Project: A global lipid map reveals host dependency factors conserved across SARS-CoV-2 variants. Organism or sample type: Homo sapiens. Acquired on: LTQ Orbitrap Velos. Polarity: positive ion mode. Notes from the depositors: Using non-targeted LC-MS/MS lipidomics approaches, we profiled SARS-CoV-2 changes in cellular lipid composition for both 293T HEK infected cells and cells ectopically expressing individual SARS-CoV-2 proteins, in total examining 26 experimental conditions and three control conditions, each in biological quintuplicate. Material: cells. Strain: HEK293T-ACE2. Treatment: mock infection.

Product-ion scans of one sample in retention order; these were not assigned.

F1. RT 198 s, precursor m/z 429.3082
m/z|intensidad
411.149|100
353.151|74
412.251|43
323.015|42
305.249|22
371.227|20
265.221|12
385.097|10
294.172|10
330.231|8
393.133|8
348.139|7
279.106|7
368.968|6
347.091|5
342.270|5
384.265|4
319.111|4

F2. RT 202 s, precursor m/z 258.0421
m/z|intensidad
195.971|100
194.972|15
230.983|10
240.227|7
194.022|7
241.063|2
230.137|2

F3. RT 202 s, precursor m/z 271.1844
m/z|intensidad
225.915|100
253.194|68
187.190|67
225.082|45
189.073|23
88.057|21
197.159|18
169.071|18
211.049|16
209.256|14
143.930|13
72.051|11
227.067|10
235.238|9
229.173|8
215.125|8
182.179|7
256.227|7

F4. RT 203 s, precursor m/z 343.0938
m/z|intensidad
343.094|100
261.016|78
201.161|29
199.145|9
116.071|8
282.244|3

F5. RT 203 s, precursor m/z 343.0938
m/z|intensidad
201.146|100
260.960|16
325.183|16
282.281|12
199.170|11
243.140|6
309.244|4
241.204|4
277.331|3
116.124|3
311.314|3
268.240|2
197.143|2
291.210|2

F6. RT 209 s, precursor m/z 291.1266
m/z|intensidad
259.065|100
217.011|55
273.086|14
184.988|11
235.049|5
157.073|3
245.163|3

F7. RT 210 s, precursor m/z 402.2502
m/z|intensidad
384.227|100
385.261|37
296.222|35
383.351|31
344.198|31
266.107|28
301.163|28
370.142|23
365.344|22
332.249|19
322.131|16
366.245|15
258.211|15
304.268|14
302.301|13
244.980|13
329.245|13
274.024|12

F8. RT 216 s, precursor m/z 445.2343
m/z|intensidad
387.230|100
409.382|43
427.282|32
426.213|28
344.234|27
428.260|26
401.201|23
364.012|22
371.207|21
382.853|20
358.059|19
331.088|17
339.078|17
255.033|16
145.987|16
345.253|16
218.114|13
305.105|13

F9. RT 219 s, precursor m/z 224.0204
m/z|intensidad
178.024|100
177.009|31
205.205|14
182.173|6
105.125|6
165.186|5
116.127|5
145.128|5
187.103|5
190.092|4
121.159|4
109.050|3
191.924|3
148.134|3
141.173|3
206.119|2
161.099|2
106.138|2

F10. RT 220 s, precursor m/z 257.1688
m/z|intensidad
239.229|100
88.066|46
207.203|41
230.116|40
195.081|28
134.977|28
229.219|27
175.093|22
240.256|16
214.951|15
197.169|14
179.038|13
211.173|13
153.036|11
187.116|10
213.088|9
143.101|9
132.031|8

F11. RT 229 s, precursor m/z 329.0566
m/z|intensidad
98.984|100
311.204|25
196.005|24
174.992|17
176.989|15
293.194|13
116.071|10
247.017|9
183.121|4
254.869|4
210.124|4
104.893|4
219.164|4
246.082|3

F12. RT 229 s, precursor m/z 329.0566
m/z|intensidad
311.154|100
252.896|73
250.936|31
270.944|19
293.250|10
175.026|7
310.230|6
283.286|6
116.124|5
176.993|5
269.238|4
196.026|4
297.046|4
187.169|3
195.086|2
277.225|2
267.098|2

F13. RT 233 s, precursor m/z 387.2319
m/z|intensidad
281.164|100
369.305|56
105.033|32
329.282|26
370.276|24
325.310|12
285.258|12
327.184|9
253.113|9
126.936|8
351.195|8
331.241|7
263.056|7
359.412|7
305.304|7
355.219|5
341.998|5
299.349|4

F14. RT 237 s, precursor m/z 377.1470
m/z|intensidad
319.094|100
291.099|46
251.047|21
182.010|14
210.005|13
149.060|11
105.033|7
264.722|6
264.770|6
95.054|6
90.879|6
117.891|6
223.991|6
266.134|6
233.946|6
187.037|6
272.230|5

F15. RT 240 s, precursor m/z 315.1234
m/z|intensidad
187.098|100
269.161|22
149.021|19
297.340|3
273.157|3

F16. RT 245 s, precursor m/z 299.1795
m/z|intensidad
253.196|100
281.259|49
216.981|34
159.101|10
263.255|9
239.222|8
282.297|5
271.271|4
267.130|4
211.191|4
257.126|4
199.096|4
243.144|3
264.311|3
197.063|3
100.127|2
135.073|2
201.115|2

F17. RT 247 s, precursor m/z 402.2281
m/z|intensidad
384.399|100
88.106|72
385.348|57
296.166|36
366.389|27
303.297|22
247.259|19
350.271|18
320.127|18
329.269|15
393.435|15
266.214|13
101.105|12
342.266|12
288.103|12
374.331|10
267.080|9
149.122|9

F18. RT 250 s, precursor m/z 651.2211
m/z|intensidad
633.384|100
593.116|84
337.080|63
632.323|41
639.786|31
634.278|30
607.307|19
642.784|16
631.363|15
589.599|14
627.353|12
546.627|12
415.983|12
615.391|10
591.280|10
562.943|9
605.178|8
488.285|8

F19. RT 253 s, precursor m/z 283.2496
m/z|intensidad
116.071|100
194.010|22
248.247|3
266.257|3

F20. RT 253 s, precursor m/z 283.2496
m/z|intensidad
116.060|100
266.276|20
265.257|14
194.075|13
248.307|11
223.177|3
251.220|3

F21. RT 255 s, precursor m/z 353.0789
m/z|intensidad
335.228|100
307.252|17
334.416|17
293.228|16
317.340|15
305.312|9
186.130|9
311.183|7
280.320|7
295.101|6
175.087|6
252.282|5
321.213|5
253.142|5
163.181|4
247.302|4
171.192|4
239.035|4

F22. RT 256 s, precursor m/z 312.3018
m/z|intensidad
294.188|100
254.152|45
183.064|43
97.891|40
174.220|38
298.809|37

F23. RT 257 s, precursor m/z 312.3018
m/z|intensidad
294.192|100
295.231|35
270.223|15
284.271|10
267.237|9
252.220|8
280.164|7
213.144|7
256.215|7
266.182|5
277.289|5
276.218|4
155.120|4
254.259|4
214.198|4
223.191|4
249.163|4
236.278|4

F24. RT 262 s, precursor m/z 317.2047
m/z|intensidad
271.158|100
299.178|52
256.212|46
253.157|17
239.066|14
243.189|10
289.193|9
261.203|8
281.245|6
257.300|6
255.179|4
215.160|4
228.868|3
235.093|3
165.137|3
109.138|3
123.154|2
211.124|2

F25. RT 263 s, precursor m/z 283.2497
m/z|intensidad
266.094|100
267.217|59
249.187|15
117.114|11
202.077|9
248.171|7
242.147|6
168.101|6
183.124|5
240.137|4
247.156|4
124.139|4
185.179|3
116.119|3
256.202|3
137.095|3
210.106|3
196.148|3

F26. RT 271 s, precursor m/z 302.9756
m/z|intensidad
285.180|100
257.197|86
284.233|32
267.123|30
256.303|17
179.220|16
109.113|13
261.209|13
243.251|12
193.204|11
247.309|11
204.071|9
198.016|9
254.237|8
275.254|8
201.231|8
123.121|7
147.152|7

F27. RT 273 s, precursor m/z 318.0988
m/z|intensidad
119.994|100
273.107|65
183.176|19
273.043|13
245.838|8
306.950|7
145.058|7
165.105|6
95.131|6

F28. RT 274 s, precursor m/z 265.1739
m/z|intensidad
247.154|100
183.078|72
206.141|62
207.128|20
219.146|14
209.213|13
205.259|11
192.209|10
223.185|9
177.187|7
221.222|7
233.173|6
163.106|5
125.079|5
101.137|4
247.957|4
137.151|4
237.197|4

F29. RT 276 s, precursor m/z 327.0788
m/z|intensidad
309.212|100
308.276|33
133.119|32
250.995|24
299.288|21
291.303|20
310.161|20
285.165|17
205.136|16
89.066|16
221.241|13
267.227|13
282.341|12
194.197|12
271.200|9
225.127|9
268.712|8
228.147|8

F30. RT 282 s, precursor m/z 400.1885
m/z|intensidad
291.091|100
382.257|39
299.238|24
300.222|17
364.196|13
199.121|10
295.233|10
301.055|9
383.244|8
341.338|7
277.305|7
380.974|7
311.343|7
359.298|6
182.208|6
340.216|6
294.254|5
293.251|5

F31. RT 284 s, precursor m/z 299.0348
m/z|intensidad
100.076|100
299.035|13
132.048|2

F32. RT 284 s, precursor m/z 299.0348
m/z|intensidad
100.065|100
225.924|19
281.212|13
253.217|9
132.116|7
280.247|6
267.272|3
282.280|2

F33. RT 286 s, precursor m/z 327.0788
m/z|intensidad
309.177|100
251.106|41
253.208|36
308.244|34
227.091|31
267.220|24
285.301|16
291.271|15
89.035|13
269.184|12
240.193|11
235.291|11
245.071|11
283.196|9
221.230|9
181.060|9
179.164|8
133.118|8

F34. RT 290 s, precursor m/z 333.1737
m/z|intensidad
259.028|100
277.060|45
315.142|21
184.985|20
202.952|3

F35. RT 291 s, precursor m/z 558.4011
m/z|intensidad
541.149|100
437.344|29
547.253|21
429.237|14
465.794|11
201.104|9
235.110|8
245.195|7
289.164|7
522.982|7
199.107|7
279.098|7
157.200|6
548.819|6
501.079|6
459.308|6
541.815|5
457.396|5

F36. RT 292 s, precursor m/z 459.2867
m/z|intensidad
441.302|100
440.331|46
359.197|19
331.261|18
230.135|17
330.251|16
229.101|14
231.210|11
341.189|11
358.213|10
423.280|10
211.107|9
329.228|9
340.188|7
212.096|7
439.312|6
213.163|4
422.336|4

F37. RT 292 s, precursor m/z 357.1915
m/z|intensidad
258.150|100
234.010|58
318.047|58
249.776|53
273.314|52
254.284|52
222.898|48
158.850|48
154.963|46
159.135|46
167.116|44
161.202|44

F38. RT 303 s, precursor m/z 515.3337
m/z|intensidad
503.655|100
497.125|42
227.183|39
498.353|36
385.206|18
386.222|8
245.214|8
235.109|7
504.459|6
279.155|5
133.050|4
421.751|4
448.504|3
413.174|3
466.343|3
344.105|3
221.133|3
378.768|2

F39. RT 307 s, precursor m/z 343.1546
m/z|intensidad
261.016|100
315.100|69
201.161|29
233.022|11
199.147|11
283.115|9
325.161|7
131.088|6
300.361|5
228.122|4
208.081|4
237.015|4
242.942|4
207.760|4
242.968|4
109.030|3

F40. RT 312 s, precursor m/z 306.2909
m/z|intensidad
250.191|100
288.193|67
125.117|29
207.218|27
224.205|15
275.215|14
278.142|10
180.180|9
263.081|8
229.244|8
289.171|8
264.259|7
271.004|7
207.921|7
241.260|7
223.097|6
100.018|6
195.195|5

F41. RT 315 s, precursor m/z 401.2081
m/z|intensidad
383.251|100
365.283|44
295.245|29
343.318|22
384.017|19
313.262|15
373.443|14
340.674|10
392.699|10
369.294|10
301.243|9
355.255|9
321.279|8
185.124|8
357.213|7
201.200|6
300.212|6
240.260|6

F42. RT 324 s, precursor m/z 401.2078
m/z|intensidad
383.368|100
341.236|34
317.331|19
381.113|18
165.189|15
343.409|13
229.241|13
285.218|13
347.031|10
331.107|10
357.281|10
257.219|10
269.163|10
345.121|9
132.979|9
150.977|9
173.066|9
278.172|8

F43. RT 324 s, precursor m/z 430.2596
m/z|intensidad
421.363|100
412.363|77
324.339|68
411.438|44
413.303|44
365.276|38
372.302|32
312.294|24
330.285|24
279.180|22
331.158|21
376.989|19
346.991|18
348.016|18
394.266|17
263.120|15
395.171|14
360.002|12

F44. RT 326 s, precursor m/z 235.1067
m/z|intensidad
235.106|100
153.029|17
152.037|7
151.033|6

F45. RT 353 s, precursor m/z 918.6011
m/z|intensidad
901.544|100
227.121|41
900.823|17
675.403|4
359.123|3
857.606|2
813.472|2

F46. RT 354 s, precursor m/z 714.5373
m/z|intensidad
697.395|100
157.041|17
215.059|13
273.281|7
331.123|6
233.155|5
291.257|4
175.107|3
227.215|3
407.384|3
389.143|3
349.240|3
425.336|2
465.424|2
483.453|2
679.499|2

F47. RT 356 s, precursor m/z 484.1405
m/z|intensidad
302.123|100
436.160|41
167.929|33
271.999|20
301.156|18
467.334|15
333.098|14
466.187|7
380.004|7
287.092|6
224.033|5
255.118|3
349.174|3
362.192|3
223.077|3
317.254|2
135.930|2

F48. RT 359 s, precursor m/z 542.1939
m/z|intensidad
525.431|100
524.448|87
184.083|44
523.330|36
484.328|28
325.288|26
239.185|19
419.317|19
343.265|18
341.084|17
378.317|16
487.883|16
219.126|16
460.291|16
455.408|15
342.233|15
175.159|13
506.288|11

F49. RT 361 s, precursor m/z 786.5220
m/z|intensidad
769.677|100
227.123|30
768.960|20

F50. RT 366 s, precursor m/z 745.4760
m/z|intensidad
728.299|100
227.191|17
228.214|13
229.180|5
255.239|4
726.769|3
710.302|3
609.179|3
256.078|2

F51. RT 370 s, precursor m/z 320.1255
m/z|intensidad
320.126|100
275.069|20
153.139|11
296.864|7
191.159|4
171.105|4
95.882|4

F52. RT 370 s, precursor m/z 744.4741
m/z|intensidad
727.366|100
227.177|24
726.308|11
228.149|9
229.151|4
709.440|3
728.086|2
255.148|2

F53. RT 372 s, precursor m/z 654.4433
m/z|intensidad
637.398|100
227.141|61
636.762|14

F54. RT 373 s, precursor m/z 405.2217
m/z|intensidad
327.235|100
387.274|85
388.336|20
369.381|13
347.318|11
306.229|11
345.209|10
323.242|9
220.038|6
287.325|5
285.283|5
299.260|5
377.276|5
386.392|5
333.296|4
261.079|4
301.316|4
253.299|4

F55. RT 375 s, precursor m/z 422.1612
m/z|intensidad
119.994|100
105.070|16
422.163|12
318.099|9
377.104|3

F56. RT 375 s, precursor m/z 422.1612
m/z|intensidad
88.017|100
318.057|84
119.917|29
404.236|6
405.300|3
403.225|3
376.330|2
344.026|2

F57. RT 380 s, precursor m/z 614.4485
m/z|intensidad
597.659|100
596.744|13
359.171|2

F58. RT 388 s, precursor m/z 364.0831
m/z|intensidad
260.026|100
345.322|76
346.288|59
322.281|39
281.195|34
286.070|26
263.955|22
282.217|22
347.294|22
105.094|20
261.209|20
165.135|18
265.214|17
307.217|14
336.352|14
241.168|14
301.263|13
262.176|13

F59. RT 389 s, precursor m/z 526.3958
m/z|intensidad
509.241|100
509.892|96
227.143|45
507.916|3

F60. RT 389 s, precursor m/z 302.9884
m/z|intensidad
224.077|100
223.077|42
257.161|27
225.179|17
285.142|15
193.160|4
229.030|2

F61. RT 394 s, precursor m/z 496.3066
m/z|intensidad
255.150|100
479.304|40
173.110|24
478.514|11
179.037|7
461.340|6
227.184|6
477.346|2

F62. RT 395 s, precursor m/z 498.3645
m/z|intensidad
481.290|100
341.157|39
229.158|16
273.177|13
235.061|12
103.015|6
256.174|4
479.938|3
279.062|3
257.171|3
177.059|2
191.006|2
265.150|2
133.007|2

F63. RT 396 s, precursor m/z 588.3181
m/z|intensidad
571.202|100
391.148|50
162.984|40
449.197|15
570.040|12
148.977|8
539.149|8
405.164|6
497.192|6
568.860|2

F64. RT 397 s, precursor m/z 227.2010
m/z|intensidad
209.133|100
191.230|37
165.076|37
121.046|23
210.158|22
167.101|15
171.059|14
133.157|13
143.101|12
125.094|11
199.067|11
157.055|10
163.165|9
167.996|9
183.014|8
182.134|8
127.074|8
76.010|7

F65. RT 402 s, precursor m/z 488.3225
m/z|intensidad
471.259|100
439.202|54
397.175|45
470.420|27
488.328|23
396.075|7
438.215|6
452.404|5
202.143|5
430.363|4
382.291|3
385.283|3
469.230|3
227.259|3
468.360|2
398.049|2

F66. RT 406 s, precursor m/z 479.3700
m/z|intensidad
461.356|100
462.334|44
443.427|24
405.255|17
227.286|15
418.903|12
373.288|11
423.331|11
344.291|11
339.342|10
309.313|9
289.168|9
441.320|9
407.273|9
397.440|8
168.140|8
312.269|8
165.101|8

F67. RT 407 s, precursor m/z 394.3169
m/z|intensidad
227.201|100
151.097|4
338.312|3
320.732|2
376.324|2
155.011|2
274.154|2
227.222|2
258.764|2

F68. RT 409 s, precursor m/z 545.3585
m/z|intensidad
290.197|100
184.074|65
289.194|60
402.249|27
527.329|21
297.220|18
167.980|17
395.213|16
185.077|16
520.440|12
444.353|12
104.107|11
478.019|11
213.259|10
227.199|10
185.992|10
229.283|9
314.981|8

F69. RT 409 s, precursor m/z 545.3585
m/z|intensidad
528.351|100
527.411|74
485.215|43
444.307|29
402.351|20
395.183|17
290.208|16
184.041|15
443.299|15
289.195|13
346.370|12
487.317|10
379.150|9
486.312|8
463.283|8
381.274|8
430.161|8
185.025|6

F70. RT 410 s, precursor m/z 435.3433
m/z|intensidad
373.157|100
417.309|29
418.304|15
253.245|10
289.166|7
295.303|7
407.174|7
227.203|6
399.204|5
373.787|5
377.384|4
296.293|4
425.905|3
353.399|3
390.326|3
375.388|3
328.335|3
415.707|3

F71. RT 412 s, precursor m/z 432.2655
m/z|intensidad
307.293|100
415.322|51
414.384|48
413.303|26
263.917|13
333.194|10
396.313|10
374.422|8
373.277|8
325.305|8
327.219|8
395.372|7
326.232|7
350.261|7
389.385|7
264.900|5
388.713|5
252.104|4

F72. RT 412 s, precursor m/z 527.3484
m/z|intensidad
255.146|100
518.402|99
256.168|32
509.480|28
510.382|28
289.117|11
469.366|7
386.308|7
327.239|7
519.422|5
257.214|5
504.814|4
399.447|4
328.257|4
421.413|4
496.280|4
227.133|3
495.503|3

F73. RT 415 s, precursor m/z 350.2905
m/z|intensidad
171.120|100
143.089|11
115.094|9
133.104|8
135.084|7
218.157|6
227.202|4
100.112|2

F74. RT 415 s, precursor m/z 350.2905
m/z|intensidad
333.223|100
171.136|21
218.084|17
227.212|3
